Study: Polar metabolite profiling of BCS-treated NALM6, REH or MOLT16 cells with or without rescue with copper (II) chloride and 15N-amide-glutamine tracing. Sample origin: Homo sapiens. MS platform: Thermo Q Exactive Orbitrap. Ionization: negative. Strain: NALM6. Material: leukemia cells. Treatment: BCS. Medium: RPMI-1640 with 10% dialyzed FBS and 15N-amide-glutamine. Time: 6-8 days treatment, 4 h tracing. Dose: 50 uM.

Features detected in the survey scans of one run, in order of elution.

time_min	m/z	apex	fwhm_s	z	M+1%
6.07	307.129	9.6e5	5	-	-
6.07	286.972	9.4e5	9	-	-
6.07	189.980	8.9e5	6	-	-
6.07	258.012	8.6e5	10	-	-
6.07	306.840	8.2e5	4	-	-
6.07	259.964	7.7e5	6	-	-
6.07	321.001	7.0e5	7	-	-
6.09	593.983	5.3e5	7	-	-
6.11	270.043	3.8e5	16	-	-
6.12	167.989	6.1e5	6	-	-
6.14	293.176	4.1e5	4	-	-
6.14	263.972	4.2e5	9	-	-
6.17	106.997	2.1e6	7	-	-
6.17	390.038	1.8e6	4	-	-
6.17	258.095	1.8e6	5	-	-
6.17	152.986	1.7e6	9	-	-
6.17	428.932	1.6e6	12	-	-
6.17	394.915	1.5e6	4	-	-
6.17	776.959	1.5e6	19	-	-
6.17	379.979	1.5e6	3	-	-
6.17	395.022	1.1e6	5	-	-
6.17	126.988	1.1e6	16	-	-
6.17	336.020	1.0e6	13	-	-
6.17	352.016	5.5e5	7	-	-
6.17	337.013	5.3e5	6	-	-
6.17	88.988	5.2e5	12	-	-
6.17	88.106	4.7e5	7	-	-
6.17	283.988	3.6e5	4	-	-
6.19	71.014	7.7e5	9	-	-
6.19	143.109	5.4e5	6	-	-
6.21	347.026	9.3e5	18	-	-
6.21	83.014	1.1e6	25	-	-
6.21	259.000	7.7e5	9	-	-
6.23	394.751	1.5e6	5	-	-
6.23	394.765	9.7e5	5	-	-
6.24	87.996	9.4e5	10	-	-
6.24	154.059	6.5e5	15	-	-
6.24	157.125	5.2e5	6	-	-
6.24	246.985	5.0e5	6	-	-
6.26	422.997	1.6e6	3	-	-
6.26	409.044	1.5e6	3	-	-
6.26	416.948	1.4e6	4	-	-
6.26	277.990	1.3e6	4	-	-
6.26	259.971	1.1e6	11	-	-
6.26	428.933	1.0e6	4	-	-
6.26	234.970	6.5e5	8	-	-
6.26	262.989	1.8e6	3	-	-
6.26	154.998	1.3e6	9	-	-
6.26	101.025	1.2e6	17	-	-
6.26	214.996	1.2e6	6	-	-
6.26	152.986	1.1e6	6	-	-
6.26	230.010	1.1e6	4	-	-
6.26	126.970	9.7e5	16	-	-
6.26	392.037	7.6e5	8	-	-
6.26	396.934	7.5e5	13	-	-
6.26	138.944	6.5e5	9	-	-
6.26	399.960	6.2e5	6	-	-
6.26	178.988	5.7e5	7	-	-
6.26	165.042	5.4e5	15	-	-
6.26	259.966	5.3e5	6	-	-
6.26	395.761	5.1e5	9	-	-
6.26	156.997	4.8e5	10	-	-
6.26	259.964	4.6e5	7	-	-
6.29	283.264	5.6e5	9	-	-
6.29	338.958	4.3e5	6	-	-
6.31	365.036	4.8e5	8	-	-
6.31	555.020	3.6e5	10	-	-
6.31	382.982	3.4e5	9	-	-
6.33	261.223	2.8e5	6	-	-
6.34	188.985	4.8e5	9	-	-
6.34	144.003	4.2e5	6	-	-
6.34	258.016	4.0e5	3	-	-
6.36	106.997	1.8e6	13	-	-
6.36	395.015	1.5e6	4	-	-
6.36	94.996	1.2e6	22	-	-
6.36	307.004	1.2e6	9	-	-
6.36	395.941	1.2e6	6	-	-
6.36	87.997	1.1e6	9	-	-
6.36	153.990	9.3e5	13	-	-
6.36	78.906	8.2e5	9	-	-
6.36	124.988	7.3e5	7	-	-
6.36	139.031	6.5e5	23	-	-
6.36	184.024	6.0e5	15	-	-
6.36	241.975	4.9e5	16	-	-
6.36	307.010	4.9e5	3	-	-
6.36	243.991	4.5e5	7	-	-
6.36	130.016	4.1e5	6	-	-
6.38	135.032	1.5e6	59	-	-
6.40	395.947	1.2e6	6	-	-
6.41	139.025	8.5e5	9	-	-
6.41	243.985	6.0e5	6	-	-
6.41	270.043	5.5e5	13	-	-
6.41	258.012	4.9e5	8	-	-
6.41	261.990	4.8e5	7	-	-
6.41	168.047	4.7e5	10	-	-
6.41	383.047	3.0e5	9	-	-
6.43	262.983	5.9e5	4	-	-
6.46	206.991	4.4e5	12	-	-
6.46	165.042	4.2e5	16	-	-
6.48	213.983	6.0e5	6	-	-
6.48	157.125	6.0e5	121	-	-
6.48	91.030	5.8e5	6	-	-
6.48	151.995	4.1e5	6	-	-
6.50	390.038	1.9e6	4	-	-
6.50	416.947	1.8e6	4	-	-
6.50	394.924	1.6e6	6	-	-
6.50	379.979	1.4e6	6	-	-
6.50	262.989	1.1e6	3	-	-
6.50	243.990	8.9e5	4	-	-
6.50	395.759	6.8e5	6	-	-
6.50	244.008	5.9e5	3	-	-
6.50	226.019	3.6e5	7	-	-
6.50	305.979	2.8e5	4	-	-
6.51	274.001	2.0e6	3	-	-
6.51	153.994	1.9e6	12	-	-
6.51	229.959	1.6e6	3	-	-
6.51	109.042	1.4e6	6	-	-
6.51	83.025	1.2e6	6	-	-
6.51	197.978	9.5e5	9	-	-
6.51	87.997	8.0e5	9	-	-
6.51	152.986	6.6e5	6	-	-
6.51	214.996	6.1e5	6	-	-
6.51	108.005	5.4e5	6	-	-
6.51	353.974	5.0e5	7	-	-
6.51	369.002	4.9e5	6	-	-
6.51	188.985	4.1e5	9	-	-
6.51	319.003	4.0e5	7	-	-
6.51	242.177	3.9e5	13	-	-
6.51	138.970	3.3e5	10	-	-
6.51	198.987	3.0e5	10	-	-
6.51	258.875	2.7e5	6	-	-
6.53	258.978	1.7e6	7	-	-
6.53	352.016	3.2e5	22	-	-
6.53	164.019	4.8e5	9	-	-
6.56	394.749	6.0e5	4	-	-
6.56	261.974	3.3e5	7	-	-
6.58	259.970	3.6e5	9	-	-
6.58	137.106	3.5e5	15	-	-
6.60	394.757	1.9e6	5	-	-
6.60	154.986	9.9e5	16	-	-
6.60	395.015	5.1e5	3	-	-
6.60	130.024	4.8e5	10	-	-
6.60	273.006	4.8e5	19	-	-
6.60	123.996	3.8e5	9	-	-
6.60	88.004	3.7e5	10	-	-
6.60	795.936	3.7e5	6	-	-
6.60	98.025	3.1e5	12	-	-
6.60	199.023	3.1e5	7	-	-
6.60	202.988	2.8e5	9	-	-
6.60	392.037	2.1e5	9	-	-
6.60	129.094	2.1e5	96	-	-
6.62	394.763	8.5e5	6	-	-
6.62	395.946	6.7e5	9	-	-
6.63	594.979	1.3e6	4	-	-
6.63	409.044	8.8e5	4	-	-
6.63	152.986	8.4e5	13	-	-
6.63	394.923	7.0e5	7	-	-
6.63	390.038	6.2e5	6	-	-
6.63	126.988	5.2e5	34	-	-
6.63	814.919	4.3e5	24	-	-
6.63	378.970	4.3e5	4	-	-
6.63	167.989	3.9e5	9	-	-
6.63	593.982	3.2e5	4	-	-
6.63	396.178	3.2e5	10	-	-
6.63	88.107	3.1e5	7	-	-
6.63	174.014	3.1e5	7	-	-
6.63	396.002	2.8e5	6	-	-
6.63	310.977	2.7e5	6	-	-
6.63	286.920	2.3e5	7	-	-
6.63	383.047	2.2e5	7	-	-
6.63	233.978	1.9e5	6	-	-
6.63	353.008	1.8e5	9	-	-
6.63	259.998	1.6e5	11	-	-
6.63	230.996	1.6e5	4	-	-
6.65	394.885	2.4e5	3	-	-
6.65	258.092	6.1e5	6	-	-
6.65	257.956	2.1e5	5	-	-
6.65	258.024	1.8e5	9	-	-
6.65	259.964	1.6e5	6	-	-
6.68	257.870	5.2e5	10	-	-
6.68	199.992	2.8e5	7	-	-
6.68	306.841	1.6e5	3	-	-
6.68	305.979	1.3e5	6	-	-
6.70	171.140	2.6e5	90	-	-
6.70	144.003	1.8e5	7	-	-
6.73	139.007	2.8e5	9	-	-
6.73	199.171	2.6e5	6	-	-
6.73	86.025	1.8e5	6	-	-
6.75	94.996	2.7e5	9	-	-
6.78	394.757	1.8e6	7	1	20
6.78	151.982	1.4e6	13	-	-
6.78	112.990	1.4e6	9	-	-
6.78	594.979	1.4e6	3	1	32
6.78	308.991	1.3e6	3	-	-
6.78	217.021	1.2e6	33	-	-
6.78	395.180	1.1e6	3	1	26
6.78	625.950	9.3e5	6	1	23
6.78	154.964	8.4e5	12	-	-
6.78	306.967	8.1e5	7	-	-
6.78	321.985	8.1e5	7	-	-
6.78	273.006	6.1e5	5	-	-
6.78	187.023	6.0e5	9	-	-
6.78	395.022	5.2e5	13	-	-
6.78	84.333	4.9e5	7	-	-
6.78	294.994	4.6e5	4	-	-
6.78	585.981	3.5e5	5	-	-
6.78	472.944	3.4e5	6	-	-
6.78	306.844	2.8e5	9	-	-
6.78	88.106	2.8e5	7	-	-
6.78	183.989	2.7e5	10	-	-
6.78	154.982	2.7e5	15	-	-
6.78	137.106	2.7e5	24	-	-
6.78	382.982	2.7e5	5	-	-
6.78	161.037	2.6e5	9	-	-
6.78	154.995	2.5e5	6	-	-
6.78	289.038	2.5e5	8	-	-
6.78	106.042	2.5e5	16	-	-
6.78	428.933	2.3e5	10	-	-
6.78	271.035	2.3e5	6	-	-
6.78	153.948	2.3e5	9	-	-
6.78	199.023	2.3e5	7	-	-
6.78	98.994	2.1e5	7	-	-
6.80	395.167	5.7e5	6	-	-
6.80	258.089	2.9e5	7	-	-
6.80	226.019	2.1e5	16	-	-
6.82	395.946	5.1e5	6	-	-
6.82	310.978	1.8e5	4	-	-
6.82	588.992	1.7e5	8	-	-
6.82	605.004	1.4e5	7	-	-
6.83	277.009	7.2e5	25	-	-
6.83	584.977	6.5e5	10	-	-
6.83	153.993	5.6e5	13	-	-
6.83	270.043	4.9e5	9	-	-
6.83	246.024	4.5e5	4	-	-
6.83	761.966	4.0e5	22	-	-
6.83	307.004	3.9e5	3	-	-
6.83	436.046	2.3e5	6	-	-
6.83	353.008	1.7e5	13	-	-
6.83	171.016	1.7e5	7	-	-
6.83	199.992	1.6e5	7	-	-
6.83	394.900	1.6e5	7	-	-
6.85	270.102	1.2e5	36	-	-
6.90	87.996	1.9e5	4	-	-
6.90	154.997	1.2e5	7	-	-
6.92	138.003	1.9e6	16	-	-
6.92	156.014	3.9e5	105	-	-
6.92	417.950	1.5e5	28	-	-
6.92	144.003	1.4e5	6	-	-
6.92	192.032	1.2e5	6	-	-
6.92	776.959	1.1e5	9	-	-
6.94	608.975	1.7e5	15	-	-
6.95	394.765	2.4e5	6	-	-
6.95	132.058	2.2e5	6	-	-
6.95	197.978	1.6e5	10	-	-
6.95	184.962	1.5e5	15	-	-
6.95	73.030	1.4e5	7	-	-
6.95	199.019	1.4e5	9	-	-
6.95	120.058	1.3e5	7	-	-
6.95	828.895	1.2e5	7	-	-
6.97	153.993	2.2e5	9	-	-
6.97	321.985	1.7e5	9	-	-
6.97	395.015	1.5e5	10	-	-
6.97	135.058	1.4e5	6	-	-
6.97	307.004	1.2e5	4	-	-
6.97	100.041	1.2e5	15	-	-
7.00	112.990	1.1e6	4	-	-
7.00	726.994	1.1e6	19	1	39
7.00	246.024	4.4e5	6	1	20
7.00	196.042	1.1e5	9	-	-
7.02	780.949	4.8e5	18	-	-
7.02	372.958	2.1e5	16	-	-
7.02	246.019	2.0e5	12	-	-
7.02	802.930	1.3e5	13	-	-
7.05	111.022	1.4e5	19	-	-
7.05	228.994	1.1e5	12	-	-
7.07	99.009	2.0e6	18	-	-
7.07	555.021	1.4e6	13	-	-
7.07	112.990	1.1e6	12	-	-
7.07	114.058	9.4e5	6	-	-
7.07	537.010	7.2e5	12	1	22
7.07	115.042	3.7e5	83	-	-
7.07	286.920	2.1e5	5	-	-
7.07	141.018	1.9e5	19	-	-
7.07	156.003	1.2e5	10	-	-
7.07	554.008	1.1e5	10	-	-
7.10	106.997	3.2e5	13	-	-
7.10	153.993	1.9e5	15	-	-
7.10	97.041	1.7e5	31	-	-
7.10	198.987	1.2e5	24	-	-
7.12	273.977	9.4e5	3	-	-
7.12	275.980	8.9e5	3	-	-
7.12	303.975	8.3e5	3	1	16
7.12	409.044	5.4e5	3	-	-
7.12	274.001	4.8e5	3	-	-
7.12	394.987	4.5e5	9	-	-
7.12	260.988	4.1e5	6	-	-
7.12	293.176	4.0e5	4	1	16
7.12	232.975	3.3e5	3	-	-
7.12	395.173	3.2e5	11	1	17
7.12	408.060	3.2e5	5	-	-
7.12	394.752	2.7e5	6	-	-
7.12	230.991	2.6e5	3	-	-
7.12	233.982	2.5e5	4	-	-
7.12	231.983	2.0e5	3	-	-
7.12	352.971	1.7e5	4	-	-
7.12	242.982	1.6e5	3	-	-
7.12	227.006	1.6e5	3	-	-
7.12	408.047	1.3e5	6	-	-
7.12	129.057	2.4e5	75	-	-
7.12	814.918	1.3e5	7	-	-
7.12	834.901	1.3e5	6	-	-
7.12	199.011	1.2e5	6	-	-
7.15	116.073	1.5e6	21	1	7
7.15	122.087	1.1e6	19	-	-
7.15	254.016	9.2e5	4	-	-
7.15	246.024	6.3e5	3	-	-
7.15	201.027	5.4e5	19	-	-
7.15	316.040	5.0e5	3	-	-
7.15	226.997	4.6e5	4	-	-
7.15	553.005	3.7e5	5	-	-
7.15	384.975	2.9e5	17	1	18
7.15	347.026	2.4e5	16	-	-
7.15	458.903	2.0e5	12	-	-
7.15	363.018	1.2e5	5	-	-
7.15	307.048	1.2e5	7	-	-
7.17	355.053	1.8e6	6	1	14
7.17	337.042	6.4e5	6	1	13
7.17	189.005	2.6e5	19	-	-
7.17	236.006	1.6e5	10	-	-
7.20	365.036	1.8e6	7	1	13
7.20	382.966	1.5e6	11	1	13
7.20	323.063	1.2e6	12	1	10
7.20	728.992	5.2e5	9	1	28
7.20	335.044	3.6e5	5	-	-
7.20	291.053	2.2e5	9	-	-
7.20	386.973	2.1e5	12	-	-
7.20	381.031	1.8e5	11	-	-
7.20	261.043	1.4e5	9	-	-
7.20	381.049	1.4e5	7	-	-
7.20	269.078	1.2e5	12	-	-
7.20	271.058	1.1e5	12	-	-
7.21	363.038	1.4e6	13	1	10
7.21	555.021	1.3e6	10	1	23
7.21	378.988	4.2e5	12	1	18
7.21	362.042	3.3e5	13	-	-
7.21	425.989	1.2e5	10	-	-
7.21	246.031	1.2e5	6	-	-
7.22	143.109	5.9e5	105	-	-
7.22	116.037	2.6e5	22	-	-
7.22	385.089	1.4e5	15	-	-
7.24	247.027	5.8e5	7	-	-
7.24	159.012	1.4e6	9	-	-
7.24	146.047	1.3e6	13	-	-
7.24	165.998	1.1e6	13	-	-
7.24	115.078	3.9e5	83	-	-
7.24	291.009	3.7e5	13	-	-
7.24	203.021	3.7e5	12	-	-
7.24	158.016	3.5e5	6	-	-
7.24	782.946	2.8e5	7	-	-
7.24	730.990	2.5e5	7	-	-
7.24	124.993	2.3e5	13	-	-
7.24	193.036	2.3e5	15	-	-
7.24	752.972	2.0e5	6	-	-
7.24	288.976	2.0e5	12	-	-
7.24	189.042	1.8e5	10	-	-
7.24	137.026	1.5e5	68	-	-
7.24	108.005	1.5e5	37	-	-
7.24	143.073	1.3e5	41	-	-
7.24	242.024	1.1e5	9	-	-
7.27	321.001	1.9e6	13	-	-
7.27	121.001	1.2e6	13	-	-
7.27	142.016	9.9e5	13	-	-
7.27	335.063	9.7e5	13	1	14
7.27	207.052	8.8e5	16	-	-
7.27	217.036	5.6e5	13	-	-
7.27	256.047	4.6e5	10	-	-
7.27	231.052	4.4e5	16	-	-
7.27	165.068	4.3e5	13	-	-
7.27	134.051	4.1e5	7	-	-
7.27	141.021	4.0e5	9	-	-
7.27	364.967	3.5e5	12	-	-
7.27	333.047	3.4e5	11	-	-
7.27	123.058	3.1e5	29	-	-
7.27	203.038	2.8e5	7	-	-
7.27	291.036	2.7e5	15	-	-
7.27	231.015	2.7e5	13	-	-
7.27	235.047	2.6e5	11	-	-
7.27	364.972	2.6e5	11	-	-
7.27	187.026	2.6e5	13	-	-
7.27	247.046	2.4e5	12	-	-
7.27	202.037	2.3e5	13	-	-
7.27	390.049	2.1e5	13	-	-
7.27	153.068	2.1e5	13	-	-
7.27	199.026	1.9e5	16	-	-
7.27	169.016	1.7e5	13	-	-
7.27	319.048	1.6e5	12	-	-
7.27	289.057	1.5e5	13	-	-
7.27	452.042	1.5e5	12	-	-
7.27	351.960	1.5e5	11	-	-
7.27	774.960	1.4e5	6	-	-
